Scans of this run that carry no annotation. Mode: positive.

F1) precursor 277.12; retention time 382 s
203.0659; 3 / 204.0547; 3 / 205.1496; 3 / 213.2169; 3 / 215.0965; 28 / 217.1829; 6 / 218.2416; 4 / 231.0797; 14 / 232.0729; 9 / 233.1508; 12 / 234.1695; 3 / 235.1346; 9 / 240.9858; 5 / 245.0087; 5 / 249.0544; 6 / 258.2042; 3 / 259.0755; 100 / 260.1028; 9

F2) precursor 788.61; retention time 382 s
383.8598; 6 / 454.1338; 7 / 461.1208; 7 / 487.4409; 5 / 541.1922; 7 / 579.2863; 5 / 638.2319; 6 / 686.3380; 9 / 700.9655; 6 / 729.4502; 6 / 744.0068; 18 / 748.6195; 9 / 751.8450; 16 / 753.0593; 8 / 757.2853; 6 / 766.8194; 5 / 770.0930; 100 / 771.1744; 22

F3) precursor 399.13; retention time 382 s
286.0341; 3 / 293.1774; 3 / 318.9840; 3 / 335.2494; 4 / 336.1987; 3 / 337.1754; 9 / 337.9030; 3 / 339.0850; 4 / 353.0516; 10 / 353.9945; 6 / 355.1915; 11 / 363.1068; 13 / 371.2328; 3 / 372.2184; 2 / 377.7720; 2 / 380.1707; 7 / 381.0811; 100 / 382.0107; 12

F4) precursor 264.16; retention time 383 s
184.1001; 2 / 190.2162; 2 / 204.0948; 4 / 215.0458; 37 / 218.0972; 6 / 220.1079; 4 / 228.0286; 2 / 234.1657; 2 / 236.2922; 3 / 244.1716; 4 / 246.0374; 100 / 246.9778; 6

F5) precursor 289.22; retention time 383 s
113.9224; 8 / 128.0782; 7 / 176.1391; 5 / 198.0336; 22 / 227.1909; 5 / 229.1693; 8 / 230.0824; 25 / 241.1073; 6 / 243.0485; 13 / 244.0305; 10 / 245.1144; 16 / 246.1816; 8 / 252.9729; 4 / 257.1524; 7 / 260.1912; 4 / 261.1244; 8 / 271.0752; 100 / 272.1137; 29

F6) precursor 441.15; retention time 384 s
377.1830; 4 / 378.0772; 3 / 379.1196; 5 / 380.1482; 6 / 387.1729; 4 / 395.1021; 18 / 396.2359; 10 / 397.2083; 15 / 398.2490; 3 / 404.1849; 6 / 405.1201; 20 / 406.0107; 6 / 409.1433; 3 / 409.9989; 3 / 422.1832; 27 / 423.1035; 100 / 424.0915; 24 / 432.2915; 3

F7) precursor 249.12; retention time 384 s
160.2032; 3 / 162.1584; 3 / 187.9876; 3 / 188.9904; 4 / 189.9774; 4 / 193.1154; 5 / 202.0112; 4 / 203.1079; 13 / 204.1173; 7 / 205.0827; 16 / 206.0768; 25 / 207.1160; 8 / 216.9810; 4 / 219.0704; 6 / 221.0421; 5 / 230.1297; 16 / 230.9744; 100 / 232.0142; 18

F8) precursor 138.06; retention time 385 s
69.9631; 6 / 94.1182; 4 / 94.9556; 7 / 95.9246; 100 / 96.9750; 72 / 97.9928; 14 / 102.0380; 5 / 108.9540; 14 / 109.9969; 58 / 110.9277; 54 / 116.8592; 8 / 120.0163; 81 / 120.9089; 86

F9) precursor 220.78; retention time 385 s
160.1049; 10 / 160.9687; 10 / 162.1331; 8 / 163.0995; 9 / 174.1488; 10 / 174.9871; 21 / 176.0871; 19 / 177.0492; 10 / 178.0707; 16 / 178.9874; 16 / 189.1010; 10 / 192.1520; 15 / 193.0376; 12 / 202.0246; 100 / 203.0432; 85 / 204.0330; 11 / 205.0060; 7 / 212.0687; 7

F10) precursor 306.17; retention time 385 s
232.1781; 5 / 244.0368; 6 / 246.0813; 10 / 247.2192; 7 / 248.1871; 5 / 259.0750; 8 / 260.0909; 24 / 261.0857; 7 / 262.0252; 13 / 263.1389; 7 / 270.1160; 13 / 270.9642; 7 / 274.0711; 7 / 278.0381; 7 / 287.0713; 5 / 288.1221; 100 / 289.0595; 39 / 296.8629; 6

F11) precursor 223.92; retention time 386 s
147.0086; 6 / 149.8783; 6 / 163.0449; 8 / 164.0552; 10 / 165.1545; 8 / 176.9472; 16 / 178.0847; 27 / 179.0437; 11 / 180.1708; 11 / 181.0316; 10 / 182.0188; 5 / 188.0264; 12 / 192.1185; 10 / 194.2169; 5 / 195.0421; 7 / 205.0651; 61 / 206.1105; 100 / 207.0770; 20

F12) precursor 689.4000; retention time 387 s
282.0681; 4 / 303.9577; 4 / 446.3956; 6 / 466.2731; 6 / 543.1903; 9 / 545.2290; 5 / 596.7040; 4 / 623.3456; 4 / 627.1042; 12 / 628.1188; 6 / 644.8801; 17 / 645.4441; 8 / 653.0878; 29 / 654.1426; 13 / 671.1863; 100 / 672.0209; 43 / 672.6518; 5 / 675.3113; 6

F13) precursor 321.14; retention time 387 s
232.1159; 3 / 233.0483; 3 / 256.9838; 3 / 259.0905; 5 / 260.2349; 3 / 261.1384; 4 / 262.1338; 4 / 275.0175; 18 / 276.0877; 4 / 277.0410; 15 / 285.0163; 7 / 286.2133; 3 / 289.1191; 6 / 291.0672; 4 / 293.0317; 6 / 303.0682; 100 / 304.1010; 20 / 311.7840; 4

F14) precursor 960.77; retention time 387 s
466.1860; 20 / 497.1858; 22 / 517.0505; 16 / 698.3669; 34 / 753.1646; 34 / 773.4466; 33 / 783.8804; 17 / 786.3907; 19 / 802.8299; 17 / 863.2539; 21 / 881.2578; 24 / 886.7480; 26 / 901.3362; 18 / 915.8857; 45 / 925.2039; 38 / 931.4239; 44 / 942.2320; 100 / 943.2720; 20

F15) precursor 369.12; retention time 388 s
295.2221; 4 / 305.1774; 3 / 306.0491; 3 / 307.0587; 5 / 308.1396; 4 / 309.1061; 4 / 322.1187; 6 / 323.0627; 13 / 324.0296; 9 / 325.1362; 11 / 332.2801; 3 / 333.1120; 16 / 334.1591; 4 / 337.1674; 6 / 350.1794; 34 / 351.1053; 100 / 352.1383; 21 / 353.1124; 3

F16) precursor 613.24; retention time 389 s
346.8319; 4 / 495.1834; 4 / 525.2079; 4 / 533.2063; 6 / 551.1997; 3 / 559.1019; 7 / 567.1636; 6 / 568.2193; 6 / 569.1564; 23 / 570.2393; 5 / 577.0855; 25 / 578.1155; 11 / 591.0248; 9 / 594.2994; 10 / 595.0641; 100 / 596.1230; 31 / 603.9811; 10 / 604.6941; 4

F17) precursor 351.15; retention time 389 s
271.2178; 4 / 273.1547; 4 / 277.0285; 3 / 287.0327; 4 / 289.1845; 8 / 291.2656; 6 / 292.2553; 4 / 305.1230; 14 / 306.1732; 7 / 307.2403; 12 / 315.1088; 7 / 316.0123; 6 / 319.1093; 16 / 321.0899; 4 / 323.1295; 4 / 332.1873; 9 / 333.0564; 100 / 334.1349; 28

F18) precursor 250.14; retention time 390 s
190.1271; 5 / 204.1383; 5 / 205.1036; 2 / 206.1078; 5 / 208.0899; 3 / 215.0731; 18 / 222.1055; 3 / 231.0609; 23 / 232.0780; 100 / 233.0260; 8 / 241.2397; 3

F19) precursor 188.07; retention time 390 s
126.0437; 3 / 142.0764; 8 / 146.0459; 7 / 160.0095; 2 / 169.9791; 100 / 170.9708; 11

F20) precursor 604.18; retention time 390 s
506.0136; 5 / 512.0897; 4 / 515.2766; 5 / 524.6301; 5 / 540.9679; 6 / 558.1950; 7 / 559.2724; 5 / 560.0988; 17 / 561.1570; 5 / 568.0726; 12 / 568.7783; 16 / 573.2241; 5 / 584.9757; 9 / 585.5126; 7 / 586.1450; 100 / 587.0963; 40 / 594.6560; 5 / 595.4843; 4

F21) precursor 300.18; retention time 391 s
149.0689; 3 / 222.2383; 3 / 226.0901; 4 / 238.0671; 5 / 240.1137; 27 / 240.9903; 2 / 242.1882; 3 / 246.1252; 2 / 254.1069; 13 / 255.0192; 8 / 256.1360; 21 / 257.0404; 4 / 264.0698; 10 / 268.1642; 5 / 272.2265; 5 / 281.1176; 3 / 282.1047; 100 / 283.0643; 25

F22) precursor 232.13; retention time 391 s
188.0014; 3 / 190.0502; 2 / 201.0159; 100 / 204.0647; 2 / 214.0921; 12 / 214.9320; 3

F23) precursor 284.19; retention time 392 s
96.0569; 5 / 126.8745; 5 / 140.0039; 10 / 158.0811; 100 / 170.0485; 15 / 205.9960; 3 / 209.9122; 4 / 224.1434; 9 / 225.1110; 3 / 238.1012; 12 / 238.9670; 4 / 240.0522; 9 / 248.2223; 7 / 249.1605; 3 / 252.0958; 6 / 256.2168; 6 / 266.0969; 71 / 266.9669; 14

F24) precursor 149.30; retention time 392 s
94.9413; 5 / 103.0777; 15 / 106.1101; 6 / 108.0402; 3 / 121.0166; 33 / 127.1083; 28 / 131.0125; 100 / 132.0676; 14 / 139.9822; 13

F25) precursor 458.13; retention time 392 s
368.1121; 4 / 377.0800; 3 / 394.1966; 3 / 395.1942; 5 / 396.0859; 5 / 397.2752; 4 / 398.1572; 3 / 405.0007; 5 / 412.2085; 8 / 413.1181; 10 / 414.1218; 10 / 421.1537; 5 / 422.0625; 14 / 423.0583; 14 / 426.0724; 5 / 439.0583; 40 / 440.1674; 100 / 440.9980; 36

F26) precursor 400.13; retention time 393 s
214.1237; 4 / 286.1390; 3 / 337.2678; 3 / 337.8337; 5 / 338.3354; 3 / 340.0850; 5 / 354.0795; 11 / 355.1241; 6 / 356.2043; 15 / 357.2057; 3 / 364.0448; 12 / 364.8277; 11 / 368.0344; 5 / 372.0981; 4 / 381.1778; 4 / 382.0642; 100 / 383.0344; 30 / 390.9172; 5

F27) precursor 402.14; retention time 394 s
234.0938; 3 / 313.1516; 5 / 314.0548; 3 / 322.0960; 4 / 338.0355; 4 / 338.8287; 4 / 340.1017; 6 / 342.1387; 3 / 356.1485; 9 / 357.0854; 8 / 358.0920; 19 / 359.1431; 5 / 366.1605; 11 / 366.9186; 11 / 369.9270; 4 / 383.0876; 7 / 384.1301; 100 / 384.9855; 32

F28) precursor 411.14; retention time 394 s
270.0445; 3 / 276.9763; 10 / 347.2444; 4 / 349.2086; 6 / 350.0686; 4 / 351.2638; 3 / 357.0501; 5 / 364.2325; 3 / 365.1862; 10 / 366.0761; 4 / 367.1865; 9 / 368.0934; 4 / 375.0384; 10 / 380.0811; 8 / 392.4035; 8 / 393.0777; 100 / 394.0622; 17 / 402.2769; 4

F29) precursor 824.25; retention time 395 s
643.4939; 19 / 653.9601; 7 / 680.3216; 8 / 701.0131; 8 / 744.3342; 11 / 746.1313; 8 / 761.5904; 8 / 776.6914; 8 / 779.0938; 15 / 780.4346; 30 / 788.2038; 11 / 789.0381; 8 / 792.3040; 7 / 802.6307; 19 / 805.3823; 18 / 806.1038; 100 / 807.1645; 16 / 811.4661; 7

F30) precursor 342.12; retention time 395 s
264.1029; 3 / 267.1807; 3 / 278.1060; 5 / 280.1256; 3 / 282.1645; 6 / 283.2647; 3 / 288.2220; 3 / 296.1288; 14 / 297.0839; 5 / 298.2142; 11 / 306.1558; 13 / 307.0909; 5 / 310.1216; 5 / 314.0785; 3 / 323.2593; 9 / 324.1012; 100 / 324.9624; 23 / 333.0910; 3

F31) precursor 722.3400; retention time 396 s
398.0713; 6 / 549.3864; 11 / 579.9373; 5 / 623.1628; 5 / 642.0583; 7 / 644.6395; 6 / 660.1089; 15 / 665.7369; 7 / 669.7845; 6 / 675.0213; 5 / 678.1393; 19 / 686.3141; 15 / 687.0001; 9 / 690.8072; 14 / 697.7949; 6 / 703.5135; 16 / 704.2059; 100 / 705.1861; 32

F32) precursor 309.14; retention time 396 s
222.1923; 3 / 246.1168; 4 / 247.2701; 9 / 248.0913; 6 / 249.0528; 6 / 250.1817; 4 / 262.1229; 3 / 263.1480; 14 / 264.1735; 8 / 265.1692; 13 / 266.1821; 4 / 273.0633; 10 / 277.0567; 5 / 278.8596; 4 / 281.1631; 4 / 290.1526; 23 / 291.0589; 100 / 292.0343; 17

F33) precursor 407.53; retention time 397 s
318.1631; 4 / 343.0302; 6 / 345.0552; 6 / 345.9589; 6 / 347.2325; 4 / 348.1494; 6 / 361.1068; 10 / 362.0961; 10 / 363.1340; 15 / 364.1664; 7 / 371.1227; 10 / 372.2011; 13 / 375.1326; 4 / 379.2716; 4 / 380.1808; 4 / 389.0607; 100 / 390.0989; 68 / 391.0509; 7

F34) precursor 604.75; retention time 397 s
405.1863; 5 / 494.9027; 4 / 516.2787; 8 / 542.1033; 10 / 543.1725; 6 / 550.7986; 11 / 558.1029; 4 / 558.9681; 5 / 560.0548; 19 / 561.2560; 14 / 568.0059; 16 / 569.0532; 24 / 569.9768; 6 / 582.9017; 8 / 586.0704; 78 / 587.1020; 100 / 588.1656; 9 / 595.7717; 5

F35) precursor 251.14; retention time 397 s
140.0835; 3 / 152.0680; 4 / 177.1156; 3 / 190.0665; 3 / 191.1210; 5 / 205.1310; 8 / 206.1416; 12 / 207.0395; 10 / 208.2370; 3 / 209.0580; 3 / 215.0843; 8 / 219.0403; 4 / 221.1850; 3 / 223.0875; 6 / 232.1375; 14 / 233.1398; 100 / 234.0652; 18 / 241.9278; 3

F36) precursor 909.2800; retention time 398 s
564.1484; 14 / 615.2452; 39 / 624.3412; 15 / 644.2500; 15 / 714.6978; 14 / 719.5540; 15 / 781.3676; 14 / 809.2454; 34 / 819.0663; 26 / 837.5009; 21 / 843.2488; 29 / 864.4428; 25 / 865.3763; 31 / 872.8943; 16 / 883.4699; 17 / 890.1833; 41 / 891.0559; 100 / 892.2841; 46

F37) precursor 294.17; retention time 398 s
162.0852; 9 / 176.0136; 6 / 177.0974; 4 / 207.0573; 7 / 208.1698; 3 / 230.1357; 5 / 231.0759; 3 / 232.1149; 7 / 234.1363; 15 / 248.1970; 13 / 249.1076; 9 / 250.1335; 17 / 258.1223; 5 / 262.0466; 4 / 266.2592; 5 / 275.1031; 12 / 276.0899; 100 / 277.0418; 19

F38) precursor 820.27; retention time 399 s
417.3229; 5 / 498.4158; 5 / 525.1035; 7 / 642.3801; 7 / 719.2182; 8 / 758.2229; 13 / 767.5023; 11 / 770.2042; 5 / 776.3953; 18 / 779.3307; 10 / 779.8614; 7 / 780.7280; 4 / 784.0880; 22 / 784.7377; 5 / 801.1588; 6 / 802.1240; 100 / 803.0154; 9 / 807.7408; 12

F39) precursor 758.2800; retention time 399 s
502.1454; 11 / 502.8864; 10 / 519.8304; 6 / 590.1143; 7 / 649.1580; 10 / 676.2601; 7 / 704.2579; 9 / 712.2815; 10 / 714.4064; 8 / 722.1441; 24 / 723.0511; 7 / 728.2112; 10 / 729.8703; 7 / 736.4017; 6 / 739.2754; 6 / 740.2090; 100 / 741.0129; 10 / 749.4415; 7

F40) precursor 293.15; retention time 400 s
231.0701; 22 / 232.0825; 2 / 233.1356; 4 / 247.0766; 10 / 248.1350; 5 / 249.1487; 47 / 257.1056; 2 / 261.0213; 3 / 263.0991; 3 / 265.0491; 3 / 274.2565; 13 / 275.0717; 100 / 276.1297; 11

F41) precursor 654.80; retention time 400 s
444.2582; 4 / 563.3729; 5 / 575.1829; 7 / 592.1473; 9 / 593.1726; 11 / 594.4679; 4 / 608.1083; 18 / 609.3575; 11 / 610.2253; 9 / 611.1440; 7 / 618.6960; 12 / 619.3825; 6 / 632.4100; 6 / 635.6537; 4 / 636.1567; 92 / 637.0975; 100 / 638.0158; 21 / 645.1025; 7

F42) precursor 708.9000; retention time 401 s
391.1832; 6 / 549.0759; 6 / 568.1923; 6 / 611.4833; 8 / 628.3126; 6 / 635.9872; 18 / 655.1797; 11 / 663.3251; 7 / 664.2083; 10 / 664.9970; 17 / 665.5424; 8 / 668.6728; 8 / 672.1248; 12 / 672.9343; 34 / 686.3448; 13 / 690.2141; 72 / 691.1694; 100 / 692.0323; 13

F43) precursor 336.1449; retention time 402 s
121.0452; 6 / 204.0627; 11 / 232.1451; 4 / 274.1812; 9 / 276.2345; 5 / 282.1651; 5 / 286.1891; 4 / 290.1092; 12 / 291.0708; 5 / 292.0186; 11 / 300.1851; 12 / 301.0805; 3 / 304.1385; 6 / 308.1413; 6 / 317.0541; 5 / 318.1731; 100 / 319.0849; 20 / 327.2080; 4

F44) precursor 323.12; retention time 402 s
238.1739; 3 / 261.1272; 4 / 261.9817; 3 / 263.0909; 4 / 277.1233; 12 / 278.0179; 3 / 279.1502; 11 / 280.0335; 3 / 286.2252; 3 / 287.0668; 10 / 288.1950; 5 / 290.9719; 7 / 292.9406; 2 / 295.1900; 2 / 304.1948; 3 / 305.0274; 100 / 306.0299; 11 / 323.1172; 16

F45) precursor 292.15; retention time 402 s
189.9611; 4 / 218.9530; 4 / 228.2080; 4 / 230.1243; 6 / 232.1587; 9 / 233.2589; 7 / 246.0866; 14 / 247.0246; 8 / 248.0999; 12 / 249.1908; 4 / 250.1695; 4 / 256.1158; 5 / 257.0757; 4 / 260.1507; 4 / 264.1472; 12 / 273.2723; 12 / 274.1197; 100 / 275.1704; 30

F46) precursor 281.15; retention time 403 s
180.9072; 3 / 205.0284; 3 / 206.9128; 2 / 219.1231; 4 / 221.0643; 4 / 222.1599; 6 / 234.2252; 2 / 235.1096; 12 / 236.1525; 5 / 237.0502; 6 / 245.0914; 7 / 249.0157; 5 / 250.3042; 2 / 251.7538; 2 / 253.1219; 4 / 262.2149; 13 / 263.0207; 100 / 264.0782; 14

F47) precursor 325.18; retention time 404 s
153.0365; 7 / 212.1242; 2 / 239.2123; 2 / 263.1264; 5 / 265.1092; 3 / 268.1278; 11 / 269.1382; 34 / 278.0877; 4 / 279.0233; 16 / 279.9599; 4 / 281.1860; 8 / 282.1816; 2 / 288.9725; 6 / 290.1227; 3 / 293.1357; 4 / 297.1534; 3 / 307.0852; 100 / 308.1337; 16

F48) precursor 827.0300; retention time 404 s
597.2570; 20 / 605.0753; 10 / 637.3857; 11 / 690.1322; 10 / 729.3610; 9 / 747.5980; 13 / 765.3434; 10 / 767.0067; 10 / 773.0609; 11 / 782.3293; 18 / 783.1888; 14 / 791.1905; 20 / 791.9557; 16 / 795.2054; 15 / 804.8925; 18 / 808.1646; 34 / 809.0530; 100 / 809.6429; 15

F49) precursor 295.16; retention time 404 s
161.0659; 42 / 232.0458; 4 / 232.9792; 4 / 233.9960; 5 / 235.1254; 7 / 236.0591; 5 / 249.0527; 11 / 250.1226; 7 / 251.1677; 12 / 252.1769; 5 / 259.1745; 8 / 260.1975; 4 / 262.9597; 4 / 267.1953; 6 / 276.1251; 15 / 277.0395; 100 / 278.0669; 13 / 285.8336; 7

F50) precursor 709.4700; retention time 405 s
407.1384; 5 / 505.1204; 5 / 579.1946; 13 / 594.1276; 6 / 621.2666; 5 / 647.0679; 10 / 649.3136; 13 / 663.2372; 5 / 665.2333; 37 / 666.2202; 13 / 667.6367; 8 / 669.3384; 5 / 672.9987; 35 / 673.7578; 10 / 677.1534; 7 / 685.0721; 4 / 691.1125; 100 / 692.2172; 42

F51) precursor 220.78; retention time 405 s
161.0762; 3 / 162.0746; 2 / 164.1686; 2 / 173.9991; 4 / 174.9866; 5 / 176.1320; 6 / 177.0148; 4 / 178.1250; 6 / 178.9265; 3 / 187.8935; 2 / 192.0579; 4 / 192.9441; 3 / 202.0448; 27 / 203.0785; 100 / 204.0031; 5

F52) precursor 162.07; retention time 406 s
71.9369; 2 / 118.9132; 47 / 119.8546; 100 / 136.8938; 3 / 137.9534; 7 / 144.0027; 7 / 144.8394; 3

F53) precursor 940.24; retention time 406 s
540.2452; 24 / 585.2728; 33 / 623.0969; 56 / 631.6771; 28 / 724.9236; 29 / 754.2950; 25 / 791.9702; 22 / 793.2170; 48 / 805.7657; 46 / 879.2476; 48 / 895.2233; 30 / 896.0953; 47 / 904.0700; 63 / 904.9573; 36 / 916.7615; 75 / 921.2194; 100 / 922.0952; 65 / 922.6611; 55

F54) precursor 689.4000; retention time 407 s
433.6816; 5 / 518.5210; 6 / 542.1802; 5 / 571.1210; 5 / 607.0326; 10 / 617.1360; 7 / 627.2538; 6 / 644.1753; 8 / 645.2434; 11 / 653.2607; 34 / 653.9996; 10 / 657.3182; 8 / 662.1906; 5 / 671.0967; 100 / 672.1199; 54 / 673.4714; 11 / 674.3724; 8 / 680.2429; 20

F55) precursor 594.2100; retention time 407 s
462.3511; 5 / 503.1965; 6 / 505.2752; 8 / 513.8478; 5 / 515.2087; 5 / 520.2460; 5 / 531.2267; 6 / 532.1774; 7 / 548.1112; 18 / 549.0991; 10 / 550.1375; 19 / 558.1716; 16 / 559.1085; 19 / 562.0423; 5 / 564.4487; 6 / 575.3418; 24 / 576.0952; 100 / 577.0948; 56

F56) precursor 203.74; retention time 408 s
120.0680; 7 / 125.9328; 26 / 128.0701; 13 / 133.9463; 7 / 158.0275; 17 / 160.0451; 7 / 160.9917; 9 / 162.0098; 16 / 168.0267; 12 / 168.9394; 7 / 172.0962; 18 / 175.0435; 31 / 176.1623; 25 / 185.0335; 35 / 186.0465; 100 / 187.0439; 12 / 188.1554; 21 / 195.2383; 9

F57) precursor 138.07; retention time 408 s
71.9165; 7 / 83.0358; 3 / 93.8631; 2 / 96.0393; 100 / 96.9144; 41 / 98.0131; 15 / 106.0487; 2 / 107.9926; 4 / 109.0508; 6 / 109.9732; 61 / 110.9998; 53 / 118.0346; 3 / 118.8892; 3 / 119.9355; 69 / 120.8923; 46 / 122.9167; 5

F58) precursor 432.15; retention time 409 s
301.2046; 4 / 334.1703; 5 / 360.1222; 5 / 369.0388; 4 / 370.2225; 8 / 371.0744; 7 / 373.1652; 4 / 378.9700; 4 / 386.0311; 10 / 387.1535; 12 / 388.2886; 17 / 396.2106; 11 / 397.0532; 14 / 400.2570; 6 / 401.4338; 4 / 413.1853; 11 / 414.1644; 100 / 415.0095; 31

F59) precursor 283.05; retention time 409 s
130.9360; 6 / 208.0866; 6 / 209.0121; 25 / 221.1176; 5 / 222.1004; 17 / 223.0847; 12 / 236.2022; 5 / 237.1037; 13 / 238.0474; 10 / 239.0122; 54 / 246.1246; 11 / 247.1047; 9 / 251.1926; 6 / 255.0028; 7 / 264.1640; 63 / 265.0990; 100 / 266.0307; 9 / 274.3388; 5

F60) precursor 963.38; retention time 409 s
576.8655; 26 / 624.1567; 43 / 675.2811; 16 / 691.7635; 29 / 696.3698; 19 / 699.6845; 34 / 733.3066; 22 / 771.3213; 37 / 797.1694; 16 / 806.3833; 38 / 834.1351; 34 / 838.7187; 13 / 855.4607; 50 / 881.2645; 18 / 919.2158; 60 / 944.4166; 14 / 945.0833; 100 / 946.0739; 45

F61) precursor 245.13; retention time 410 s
118.0296; 5 / 129.9807; 4 / 145.1159; 15 / 158.0109; 87 / 184.1704; 14 / 185.0650; 10 / 199.0380; 41 / 200.1617; 9 / 201.0593; 22 / 203.0307; 5 / 209.2271; 6 / 213.0493; 9 / 216.9824; 15 / 225.9955; 5 / 227.0232; 100 / 228.1334; 21 / 230.2308; 9 / 235.7801; 15

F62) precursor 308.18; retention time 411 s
208.1216; 5 / 218.2349; 3 / 244.1146; 4 / 246.1291; 6 / 247.1161; 6 / 248.2293; 7 / 261.2493; 4 / 262.1225; 15 / 263.0861; 8 / 264.0247; 17 / 265.1690; 6 / 272.2060; 11 / 273.0948; 4 / 276.2497; 7 / 280.1340; 4 / 289.1782; 6 / 290.1938; 100 / 291.1133; 23

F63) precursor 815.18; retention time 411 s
448.8012; 5 / 543.0901; 6 / 618.2128; 6 / 627.0604; 7 / 637.5953; 11 / 674.0089; 7 / 713.3154; 8 / 725.1848; 9 / 733.6279; 5 / 753.2015; 5 / 763.8269; 6 / 779.1624; 5 / 784.3837; 6 / 790.0067; 8 / 794.6859; 5 / 796.2870; 18 / 797.2714; 100 / 797.8986; 8

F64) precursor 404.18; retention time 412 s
139.0645; 7 / 164.0169; 15 / 196.1026; 11 / 255.0559; 24 / 285.0937; 34 / 303.1310; 43 / 304.1728; 7 / 340.2098; 8 / 342.2666; 9 / 344.1999; 6 / 358.0935; 18 / 359.2214; 44 / 360.1742; 24 / 367.9915; 6 / 368.9312; 16 / 374.0687; 6 / 386.1356; 100 / 387.0334; 32

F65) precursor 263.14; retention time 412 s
115.9303; 3 / 190.9506; 3 / 201.0563; 3 / 203.0974; 4 / 205.1960; 3 / 216.9991; 11 / 218.0719; 6 / 219.0308; 8 / 220.0493; 3 / 221.0105; 5 / 231.0662; 3 / 233.0730; 8 / 234.1066; 3 / 235.0241; 9 / 244.0638; 8 / 245.0439; 100 / 246.0753; 13 / 254.1699; 3

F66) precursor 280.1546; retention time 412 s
201.0331; 6 / 202.0722; 7 / 215.0055; 65 / 216.0806; 3 / 218.1256; 3 / 220.1230; 4 / 220.9968; 9 / 234.1235; 8 / 236.1785; 6 / 244.1370; 15 / 248.0530; 3 / 252.0903; 6 / 261.0847; 2 / 262.0804; 100 / 263.0116; 6 / 270.9107; 2

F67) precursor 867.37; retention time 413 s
330.2958; 6 / 341.2113; 7 / 529.1191; 8 / 602.3256; 9 / 653.0099; 7 / 677.3754; 13 / 723.4634; 9 / 781.5962; 7 / 787.2777; 16 / 805.1440; 9 / 813.1659; 8 / 818.0338; 10 / 820.5320; 13 / 823.2635; 20 / 831.3396; 23 / 835.9555; 12 / 849.0910; 100 / 849.8853; 7

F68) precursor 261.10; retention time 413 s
188.1088; 8 / 201.0459; 9 / 214.0739; 7 / 215.0820; 16 / 216.0179; 12 / 217.0046; 18 / 217.9513; 12 / 218.9836; 70 / 225.1956; 7 / 227.0731; 6 / 228.0793; 8 / 230.0994; 7 / 233.0941; 12 / 242.1664; 42 / 243.0168; 100 / 244.1062; 26 / 245.0401; 9 / 259.1021; 9

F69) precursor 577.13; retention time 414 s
513.3479; 5 / 515.3174; 8 / 522.8350; 7 / 531.1306; 13 / 532.2244; 14 / 533.1833; 18 / 534.2761; 5 / 540.1998; 12 / 541.1327; 22 / 545.0462; 7 / 548.1166; 5 / 549.0416; 5 / 554.7026; 7 / 558.1817; 36 / 559.1576; 100 / 560.2106; 34 / 567.6432; 8 / 568.5566; 5

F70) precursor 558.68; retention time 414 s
485.1022; 4 / 496.1421; 8 / 497.2604; 11 / 497.9716; 8 / 505.0263; 6 / 512.1525; 8 / 513.1500; 11 / 514.1367; 21 / 515.1993; 9 / 516.3014; 5 / 522.0046; 16 / 522.9745; 24 / 527.2926; 4 / 530.9921; 4 / 540.1627; 91 / 541.1143; 100 / 542.1013; 17 / 549.0874; 5

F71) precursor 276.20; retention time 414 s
187.8856; 4 / 214.1123; 4 / 216.0473; 15 / 217.2374; 5 / 218.0779; 4 / 220.0801; 4 / 230.0698; 20 / 231.0651; 6 / 232.1131; 17 / 233.0660; 6 / 240.0092; 4 / 241.0096; 4 / 243.9935; 10 / 246.1277; 4 / 248.0016; 14 / 258.1657; 100 / 259.1319; 22 / 267.1721; 5

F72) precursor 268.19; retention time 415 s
165.1047; 2 / 193.9769; 3 / 204.0639; 2 / 206.1532; 4 / 208.1112; 6 / 222.1685; 14 / 224.1588; 3 / 226.0230; 4 / 232.0361; 6 / 236.0635; 4 / 240.1178; 5 / 250.1063; 100 / 250.9041; 9

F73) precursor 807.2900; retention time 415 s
383.3398; 11 / 395.2657; 11 / 443.2016; 11 / 460.2393; 10 / 584.3147; 10 / 616.4279; 11 / 663.1198; 13 / 682.8855; 13 / 684.0431; 12 / 729.0743; 10 / 744.5028; 11 / 745.1704; 37 / 763.3495; 34 / 770.9323; 51 / 772.1359; 14 / 788.1888; 14 / 789.1407; 100 / 790.2887; 35

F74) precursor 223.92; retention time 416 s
121.0001; 4 / 124.0724; 4 / 162.9933; 5 / 164.0325; 10 / 164.9707; 10 / 177.0844; 12 / 178.0305; 16 / 179.1050; 8 / 180.0850; 8 / 181.0744; 8 / 182.1138; 5 / 192.0101; 9 / 194.9750; 8 / 196.0404; 8 / 205.0127; 67 / 206.0460; 100 / 206.9272; 11 / 215.0838; 4

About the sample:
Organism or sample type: Spheciospongia vesparium
MS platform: 7T LTQ FT Ultra, Thermo Fisher Scientific
Sample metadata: treatment: inhalant reef water; method: reverse phase LC, positive ESI, FT-ICR; setting: near-shore hard bottom reef; material: seawater dissolved organic matter extract
Title: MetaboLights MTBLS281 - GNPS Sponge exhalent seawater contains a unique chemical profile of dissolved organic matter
